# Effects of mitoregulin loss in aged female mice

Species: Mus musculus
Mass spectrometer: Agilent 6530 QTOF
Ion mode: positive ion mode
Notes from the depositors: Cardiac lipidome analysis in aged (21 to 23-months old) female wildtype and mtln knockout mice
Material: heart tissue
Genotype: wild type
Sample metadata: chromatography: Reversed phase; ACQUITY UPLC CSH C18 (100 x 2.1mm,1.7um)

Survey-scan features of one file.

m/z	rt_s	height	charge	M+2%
412.320	103	7.5e3	-	-
537.003	103	2.4e3	-	-
452.319	103	9.9e3	1	12
525.690	103	9.4e3	3	-
200.200	103	7.2e3	-	-
538.494	103	6.9e3	1	-
536.324	103	5.1e3	-	-
413.317	103	2.7e3	-	-
459.355	104	2.4e4	-	-
520.283	104	1.6e4	1	38
460.352	104	1.1e4	-	-
422.326	104	1.0e4	-	-
534.297	104	6.4e3	-	-
449.260	104	3.5e3	-	-
525.478	104	2.9e3	-	-
506.274	105	3.1e3	-	-
486.341	105	2.8e3	-	-
591.851	105	2.8e3	2	-
398.998	105	2.2e3	-	-
531.663	106	1.4e4	3	-
525.356	106	1.0e4	-	-
682.450	106	9.0e3	2	-
455.303	106	8.2e3	3	-
478.237	106	4.6e3	1	41
472.785	106	2.4e3	-	-
796.989	106	1.8e4	2	-
305.168	107	9.5e3	1	-
704.510	107	4.6e3	1	-
748.538	107	3.5e3	1	-
788.029	108	2.8e3	-	-
416.334	108	7.3e3	1	-
809.541	109	1.2e4	2	-
616.463	109	7.2e3	-	-
761.402	109	4.4e3	1	41
888.568	109	2.2e3	-	-
405.275	110	1.3e4	-	-
528.410	110	9.8e3	1	-
572.437	110	8.5e3	1	-
660.486	110	6.1e3	1	-
485.372	110	4.3e3	-	-
